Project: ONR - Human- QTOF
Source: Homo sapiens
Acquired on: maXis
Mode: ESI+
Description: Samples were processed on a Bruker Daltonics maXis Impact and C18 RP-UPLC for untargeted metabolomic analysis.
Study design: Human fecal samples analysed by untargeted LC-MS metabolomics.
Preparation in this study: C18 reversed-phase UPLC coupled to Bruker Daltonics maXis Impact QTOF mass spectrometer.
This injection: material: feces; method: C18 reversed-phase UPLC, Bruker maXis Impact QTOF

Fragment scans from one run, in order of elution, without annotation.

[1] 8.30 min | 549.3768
# dominant (above 30% of base peak)
547.3601 549.3766
# intermediate (5-30%)
509.2799 546.3463 546.4080
# minor (below 5%)
109.1000 223.0947 249.1101 375.1717 376.1756 431.2340 510.2899

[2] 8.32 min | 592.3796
# dominant (above 30% of base peak)
589.3743 589.4290 590.4344 592.3812
# intermediate (5-30%)
95.0846 147.1143 275.1652 393.2245 407.2402 531.2689 590.3766
# minor (below 5%)
123.0807 307.1878 477.3135

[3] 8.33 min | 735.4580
# dominant (above 30% of base peak)
733.4526 735.4628
# intermediate (5-30%)
125.0939 171.1006 209.0806 507.2947 545.3259 547.3491 549.2981 717.4565 718.4609 719.4377 732.4400 732.4791

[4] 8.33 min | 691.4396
# dominant (above 30% of base peak)
689.4278 691.4375
# intermediate (5-30%)
95.0866 171.0989 189.1113 193.1179 227.1261 245.1402 369.2208 415.2297 507.3672 531.3661 659.4490 688.4434

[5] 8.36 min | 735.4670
# dominant (above 30% of base peak)
733.4674 735.4686
# intermediate (5-30%)
95.0847 125.0952 183.0991 209.0810 227.1311 417.2220 437.2154 547.3674 548.3636 732.4615
# minor (below 5%)
211.0947 718.4521

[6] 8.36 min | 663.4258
# dominant (above 30% of base peak)
661.4275 663.4263
# intermediate (5-30%)
125.0950 233.1520 305.1705 317.1704 319.1819 363.2119 435.2373 507.3667 545.3449 547.3607 660.3516 660.4146

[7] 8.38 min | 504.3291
# dominant (above 30% of base peak)
501.3767 502.3787 504.3258
# intermediate (5-30%)
125.0929 165.1265 193.0816 233.1154 293.2071 465.3349 501.3179 502.3185
# minor (below 5%)
107.0850 161.1326 195.1004

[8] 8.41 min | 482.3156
# dominant (above 30% of base peak)
482.3154
# intermediate (5-30%)
107.0875 133.1011 147.1140 151.1114 191.1771 263.0484 319.1132 375.1713 479.3330 480.3454
# minor (below 5%)
95.0875 109.1005 123.0792

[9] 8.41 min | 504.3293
# dominant (above 30% of base peak)
465.3340 501.3761 502.3788 504.3260
# intermediate (5-30%)
79.0523 99.0813 147.1185 153.0868 165.0909 209.1123 293.2099 387.2508 466.3435 502.3262

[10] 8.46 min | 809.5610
# dominant (above 30% of base peak)
809.5594
# intermediate (5-30%)
807.4832
# minor (below 5%)
119.0839 125.0951 135.0817 138.0601 195.0995 207.1376 277.1831 291.1962 550.5143 649.4227 805.5387 806.4793

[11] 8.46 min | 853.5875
# dominant (above 30% of base peak)
853.5869
# intermediate (5-30%)
850.5134 851.5228
# minor (below 5%)
109.1022 161.0936 171.1014 209.1160 211.1312 227.1233 261.1478 343.2269 499.3290 664.4213 849.5341

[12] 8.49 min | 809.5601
# dominant (above 30% of base peak)
809.5616
# intermediate (5-30%)
806.5125 807.4872
# minor (below 5%)
109.0993 125.0960 147.1149 171.1025 227.1250 353.2657 453.2523 484.3526 805.4810 805.5341 806.4707

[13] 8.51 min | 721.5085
# dominant (above 30% of base peak)
721.5088
# intermediate (5-30%)
719.4430
# minor (below 5%)
109.1008 125.0938 191.1083 221.1540 227.1288 308.2932 309.2981 419.2410 421.2221 423.2017 531.3281 718.4337

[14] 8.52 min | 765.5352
# dominant (above 30% of base peak)
765.5360
# intermediate (5-30%)
762.4826 763.4779
# minor (below 5%)
121.0992 127.1103 163.1103 167.1092 193.1184 195.1019 207.0987 223.1698 227.1261 295.2240 505.3278

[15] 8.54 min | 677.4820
# dominant (above 30% of base peak)
677.4819
# intermediate (5-30%)
675.4413
# minor (below 5%)
165.1258 223.1276 227.1370 235.1299 321.1982 433.3269 459.2697 461.2777 475.3045 531.3456 661.4382 674.4266

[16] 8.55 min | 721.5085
# dominant (above 30% of base peak)
721.5103
# intermediate (5-30%)
718.4559 719.4383
# minor (below 5%)
123.0770 125.0946 135.0818 140.0668 163.1098 171.0989 249.1047 308.2918 561.3368 563.3560 701.4293

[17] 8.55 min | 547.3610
# dominant (above 30% of base peak)
545.3483 545.4038 547.3625
# minor (below 5%)
157.1019 165.1272 191.1024 227.1241 233.1147 249.1496 261.1439 275.1252 333.2137 429.2591 431.2799

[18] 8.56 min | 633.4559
# dominant (above 30% of base peak)
633.4561
# intermediate (5-30%)
631.4206
# minor (below 5%)
155.1054 179.1038 305.1713 315.1532 317.1750 333.1697 335.1846 335.2152 445.2928 475.3427 515.3372 630.4077

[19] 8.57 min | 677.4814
# dominant (above 30% of base peak)
677.4832
# intermediate (5-30%)
674.4395 675.4429
# minor (below 5%)
109.0967 165.0889 171.0994 209.1147 221.1174 249.1460 251.1260 267.1756 275.1260 363.2221 405.2189

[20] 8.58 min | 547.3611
# dominant (above 30% of base peak)
545.3475 545.4042 547.3606
# minor (below 5%)
401.2310 417.2653 431.2781 435.2740 447.2706

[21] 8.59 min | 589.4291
# dominant (above 30% of base peak)
589.4301
# intermediate (5-30%)
317.1730 587.3901 587.5486
# minor (below 5%)
123.0414 153.0891 227.1251 263.1214 318.1736 319.1831 333.2003 411.3541 586.3392 586.3961

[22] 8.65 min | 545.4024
# dominant (above 30% of base peak)
545.4033
# intermediate (5-30%)
543.3351 543.3627
# minor (below 5%)
165.0871 191.1036 193.1186 195.0948 217.1551 335.2599 361.2329 401.2314 403.2373 435.2713 447.2729

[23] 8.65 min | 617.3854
# dominant (above 30% of base peak)
540.0075 617.3876
# intermediate (5-30%)
289.9423 317.1705 331.9557 393.9724 413.9727 415.9760 455.9904 475.9955 477.9915 558.0211 614.4025 615.3986

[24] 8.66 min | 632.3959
# dominant (above 30% of base peak)
333.1658 629.4010 630.4066 632.3958
# intermediate (5-30%)
137.1297 159.1168 163.1085 315.1598 317.1693 319.1895 334.1691 347.2201 441.3405 613.4294

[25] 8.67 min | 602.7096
# dominant (above 30% of base peak)
602.7070
# intermediate (5-30%)
599.3838
# minor (below 5%)
93.0693 109.0998 133.0856 135.1158 144.0794 177.1117 179.0652 199.1452 317.1743 377.2115 489.3281 600.4146

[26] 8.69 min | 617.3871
# dominant (above 30% of base peak)
540.0050 617.3854
# intermediate (5-30%)
331.9554 351.9589 393.9724 415.9724 455.9917 457.9886 475.9991 477.9875 558.0156 614.4161 615.3864 615.4218

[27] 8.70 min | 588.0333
# dominant (above 30% of base peak)
588.0324
# intermediate (5-30%)
317.1743 585.3715
# minor (below 5%)
109.1000 133.0821 144.0779 149.0959 171.1041 318.1719 375.1970 427.3670 431.2779 586.0275 586.3805

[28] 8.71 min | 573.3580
# dominant (above 30% of base peak)
573.3586
# intermediate (5-30%)
571.3650
# minor (below 5%)
133.0840 144.0768 215.1309 275.1257 279.1586 289.1761 309.2578 311.2915 377.2163 570.4115 570.4663 571.6812

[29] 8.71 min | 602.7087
# dominant (above 30% of base peak)
602.7067
# intermediate (5-30%)
305.1732 317.1698 558.6827 559.0073 599.4299 600.3866
# minor (below 5%)
109.0997 144.0759 197.1313 537.3491 565.3422 573.3669 599.3821

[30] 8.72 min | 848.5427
# dominant (above 30% of base peak)
848.5396
# intermediate (5-30%)
845.5174 846.4912 846.5418
# minor (below 5%)
133.0855 171.1040 195.0986 199.1476 209.1139 227.1279 235.1722 273.1870 293.2152 384.1688

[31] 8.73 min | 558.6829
# dominant (above 30% of base peak)
558.6818
# intermediate (5-30%)
261.1468
# minor (below 5%)
89.0574 95.0473 133.0838 144.0748 166.0885 221.1392 333.1898 357.2740 377.2174 421.2474 555.3688 556.3383

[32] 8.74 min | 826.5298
# dominant (above 30% of base peak)
826.5286
# minor (below 5%)
89.0591 124.0777 133.0880 161.1351 175.0762 177.1088 545.3201 760.4928 761.5026 783.0038 823.5095 823.5513 824.5285

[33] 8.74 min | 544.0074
# dominant (above 30% of base peak)
544.0054
# minor (below 5%)
89.0602 133.0849 142.9365 144.0758 177.1102 178.1088 331.1749 333.1888 377.2218 421.2519 541.3112 541.3628 542.3275

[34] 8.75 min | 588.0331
# dominant (above 30% of base peak)
317.1740 544.3409 585.3821 588.0307
# intermediate (5-30%)
119.0857 124.0833 195.0966 319.1836 397.3136 544.0017 544.6768 584.8906 585.3204 586.3824

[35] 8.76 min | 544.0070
# dominant (above 30% of base peak)
544.0063
# minor (below 5%)
89.0583 102.0671 109.1006 119.0836 133.0867 142.9361 144.0757 177.1125 234.1200 377.2137 541.3643 541.9979 542.3427

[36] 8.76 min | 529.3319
# dominant (above 30% of base peak)
529.3320
# intermediate (5-30%)
321.2412 527.3387
# minor (below 5%)
89.0593 119.0836 133.0859 144.0756 171.1012 177.1124 233.1138 333.1931 377.2197 481.2734 527.2875

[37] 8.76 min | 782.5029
# dominant (above 30% of base peak)
782.5023
# minor (below 5%)
89.0593 133.0838 144.0768 166.0895 177.1115 333.1890 355.2625 779.4881 780.0191 780.4814 780.5349

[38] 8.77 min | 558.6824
# dominant (above 30% of base peak)
558.6818
# intermediate (5-30%)
261.1441
# minor (below 5%)
89.0580 135.1137 163.1115 177.1111 189.1636 227.1256 259.1299 317.1762 455.3331 555.3779 555.4257 556.3986

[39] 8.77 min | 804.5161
# dominant (above 30% of base peak)
804.5148
# minor (below 5%)
89.0596 124.0816 133.0847 144.0755 166.0920 177.1121 227.1266 738.4781 738.9763 760.4800 760.9879 801.5188 802.5210

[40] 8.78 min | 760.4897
# dominant (above 30% of base peak)
760.4890
# minor (below 5%)
89.0582 133.0853 144.0757 177.1122 757.4775 758.5114

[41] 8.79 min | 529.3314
# dominant (above 30% of base peak)
529.3310
# intermediate (5-30%)
233.1146 321.2406 527.3333
# minor (below 5%)
89.0595 119.0858 133.0854 177.1095 313.2751 333.1915 377.2155 421.2482 526.3591 527.6642

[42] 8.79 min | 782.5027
# dominant (above 30% of base peak)
782.5019
# minor (below 5%)
89.0582 133.0845 144.0753 166.0900 177.1109 355.2608 716.4580 716.9693 738.4828 738.9788 779.4994 780.0114 780.5237

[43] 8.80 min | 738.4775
# dominant (above 30% of base peak)
738.4757
# minor (below 5%)
89.0592 133.0845 735.4583 735.4866

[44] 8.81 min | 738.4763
# dominant (above 30% of base peak)
738.4761
# minor (below 5%)
89.0591 133.0848 144.0759 177.1114 735.4837

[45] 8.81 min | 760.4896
# dominant (above 30% of base peak)
760.4888
# minor (below 5%)
133.0834 144.0750 377.2199 716.4615 716.9601 757.4462 757.5049 758.4838 758.5102

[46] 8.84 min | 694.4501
# dominant (above 30% of base peak)
694.4490
# minor (below 5%)
133.0848 177.1113

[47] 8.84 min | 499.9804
# dominant (above 30% of base peak)
497.3591 499.9800
# intermediate (5-30%)
107.0863 137.0588 147.1123 149.0956 171.1013 481.3354 497.2751 498.3820

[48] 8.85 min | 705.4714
# dominant (above 30% of base peak)
672.4354 672.9366 673.4399
# intermediate (5-30%)
89.0592 133.0839 177.1095 673.9375 702.4372 702.9427 703.4415 705.4755
# minor (below 5%)
166.0890 377.2124 703.9417

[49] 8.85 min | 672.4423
# dominant (above 30% of base peak)
672.4359
# minor (below 5%)
89.0584 133.0843 177.1112

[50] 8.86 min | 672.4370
# dominant (above 30% of base peak)
672.4363
# minor (below 5%)
89.0595 133.0851 177.1114

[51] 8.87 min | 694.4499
# dominant (above 30% of base peak)
694.4495
# minor (below 5%)
133.0851 144.0759 177.1123 691.4977 692.5026

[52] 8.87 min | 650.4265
# dominant (above 30% of base peak)
650.4230
# minor (below 5%)
89.0587 133.0847 177.1110 647.4663

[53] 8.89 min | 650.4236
# dominant (above 30% of base peak)
650.4231
# minor (below 5%)
89.0592 133.0851 177.1105 647.4702 648.4740

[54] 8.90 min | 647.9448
# dominant (above 30% of base peak)
89.0590 133.0854 144.0760 177.1108 333.1899 645.4222 646.4351
# intermediate (5-30%)
166.0890 188.1043 210.1164 221.1384 377.2109 613.3406 646.3926

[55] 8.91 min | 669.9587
# dominant (above 30% of base peak)
89.0585 133.0836 177.1121 311.2952 333.1888 606.3959 606.8952 628.4152 628.9150 666.4432 667.4246 668.4211
# intermediate (5-30%)
144.0755 629.4078

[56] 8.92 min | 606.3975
# dominant (above 30% of base peak)
606.3966
# minor (below 5%)
89.0590 133.0853 177.1114 603.3881 603.4451 604.4470

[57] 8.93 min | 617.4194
# dominant (above 30% of base peak)
133.0849 317.1725 540.0092 584.3819 584.8888 614.3823 615.4222
# intermediate (5-30%)
89.0589 177.1127 333.1893 377.2177 477.9887 558.0260 585.3854

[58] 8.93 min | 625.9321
# dominant (above 30% of base peak)
623.0322
# intermediate (5-30%)
89.0592 133.0852 144.0757 166.0885 177.1119 333.1889 377.2184 540.0122 541.0121 622.0276 623.3846 623.4263 624.0341

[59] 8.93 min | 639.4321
# dominant (above 30% of base peak)
606.3964 606.8979 607.3983
# intermediate (5-30%)
607.9022 636.3970 637.3995
# minor (below 5%)
89.0592 133.0858 283.2608 311.2988 593.3632

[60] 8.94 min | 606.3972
# dominant (above 30% of base peak)
606.3965
# minor (below 5%)
89.0593 133.0848 603.4438 604.4466

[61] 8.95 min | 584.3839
# dominant (above 30% of base peak)
584.3831
# minor (below 5%)
133.0846

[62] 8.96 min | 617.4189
# dominant (above 30% of base peak)
584.3836 584.8849
# intermediate (5-30%)
317.1706 540.0065 585.3860 585.8874 615.4194
# minor (below 5%)
393.9700 475.9903 477.9885 558.0163 562.3649 614.3804 614.8871

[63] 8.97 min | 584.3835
# dominant (above 30% of base peak)
584.3827
# minor (below 5%)
89.0592 133.0850

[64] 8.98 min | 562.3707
# dominant (above 30% of base peak)
562.3698
# minor (below 5%)
89.0591 133.0849 177.1121 282.2789 559.4185 560.4205

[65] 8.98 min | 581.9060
# dominant (above 30% of base peak)
89.0586 133.0848 144.0752 177.1106 579.4163 580.3842
# intermediate (5-30%)
221.1362 289.1620 301.2168 333.1868 377.2135 419.2228 578.4114

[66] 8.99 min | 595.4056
# dominant (above 30% of base peak)
562.3705 562.8715
# intermediate (5-30%)
563.3734 563.8763 593.3977
# minor (below 5%)
592.3792 595.4099

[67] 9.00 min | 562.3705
# dominant (above 30% of base peak)
562.3698
# minor (below 5%)
89.0583 133.0839 310.3128 559.4184

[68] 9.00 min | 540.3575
# dominant (above 30% of base peak)
540.3566
# minor (below 5%)
89.0592 133.0847 177.1122

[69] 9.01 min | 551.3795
# dominant (above 30% of base peak)
518.3439 518.8449
# intermediate (5-30%)
89.0590 133.0854 144.0766 177.1116 225.0418 298.3441 333.1924 377.2161 421.2410 471.3235 519.3442 549.3758

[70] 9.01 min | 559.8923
# dominant (above 30% of base peak)
89.0597 133.0859 144.0752 177.1090 261.1483 333.1949 421.2416 557.3465 557.3818 558.3602
# intermediate (5-30%)
123.0420 166.0897 233.0686 377.2184

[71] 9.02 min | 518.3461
# dominant (above 30% of base peak)
518.3437
# minor (below 5%)
89.0594 133.0847 177.1113 515.3909 516.3934

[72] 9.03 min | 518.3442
# dominant (above 30% of base peak)
518.3431
# minor (below 5%)
89.0599 133.0846 177.1128 515.3912 516.3958

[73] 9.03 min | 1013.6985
# dominant (above 30% of base peak)
1013.6992
# minor (below 5%)
1009.6599 1010.6273 1011.5703 1011.6454

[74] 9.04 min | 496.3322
# dominant (above 30% of base peak)
496.3298
# minor (below 5%)
73.0275 89.0593 102.0662 119.0834 133.0854 144.0777 377.2147 494.3560 494.5699

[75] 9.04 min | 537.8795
# dominant (above 30% of base peak)
89.0593 133.0861 144.0759 223.0643 263.1624 355.0667 535.2751 535.3600 536.2766
# intermediate (5-30%)
177.1102 299.0665 357.0645 377.2174 536.3698

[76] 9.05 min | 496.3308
# dominant (above 30% of base peak)
496.3299
# minor (below 5%)
89.0594 133.0847 177.1087 494.5667

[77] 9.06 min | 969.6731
# dominant (above 30% of base peak)
969.6734
# minor (below 5%)
227.1283 965.7205 966.6258 967.5922 967.6472

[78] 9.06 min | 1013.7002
# dominant (above 30% of base peak)
1013.7001
# minor (below 5%)
163.1117 293.1387 1009.6947 1010.7039 1011.6114

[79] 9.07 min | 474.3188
# dominant (above 30% of base peak)
474.3162
# minor (below 5%)
89.0581 102.0678 133.0847 177.1128 223.0988 349.2723 363.1733 471.3055 471.3634 472.3643

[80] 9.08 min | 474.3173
# dominant (above 30% of base peak)
474.3160
# minor (below 5%)
85.1016 89.0587 102.0667 123.0432 133.0862 181.0836 209.0864 349.2726 433.4047 457.3266 471.3613 471.8056 472.3535

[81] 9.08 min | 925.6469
# dominant (above 30% of base peak)
925.6458
# minor (below 5%)
523.3668 923.5599 923.6143

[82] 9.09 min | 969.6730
# dominant (above 30% of base peak)
969.6714
# minor (below 5%)
523.3543 965.6086 966.5967 966.7073 967.5831 967.6484

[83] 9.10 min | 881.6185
# dominant (above 30% of base peak)
881.6202
# minor (below 5%)
878.5297 879.5637

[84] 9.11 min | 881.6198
# dominant (above 30% of base peak)
881.6198
# minor (below 5%)
879.5690

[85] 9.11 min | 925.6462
# dominant (above 30% of base peak)
925.6461
# minor (below 5%)
133.0838 523.3624 838.5864 921.5896 922.5605 922.6331 923.5121 923.5902

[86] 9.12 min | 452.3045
# dominant (above 30% of base peak)
452.3033
# intermediate (5-30%)
189.1636 191.1793 449.3266 450.3289
# minor (below 5%)
95.0844 107.0864 177.1242 201.1628 321.1677 393.3422 449.2263 449.2865 450.4185

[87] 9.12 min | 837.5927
# dominant (above 30% of base peak)
837.5928
# minor (below 5%)
574.5126 834.5481 835.5391

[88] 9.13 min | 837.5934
# dominant (above 30% of base peak)
837.5929
# minor (below 5%)
545.3426 834.5523 835.5419

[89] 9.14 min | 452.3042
# dominant (above 30% of base peak)
452.3028
# intermediate (5-30%)
119.0819 187.1474 440.2726 449.3147 449.3591 450.3293

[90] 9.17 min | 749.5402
# dominant (above 30% of base peak)
749.5410
# minor (below 5%)
357.2788 523.3609 545.3430 546.3400 746.4308 746.5016 747.4868

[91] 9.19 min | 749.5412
# dominant (above 30% of base peak)
749.5404
# minor (below 5%)
357.2796 358.2872 746.4666 746.5258 747.4694
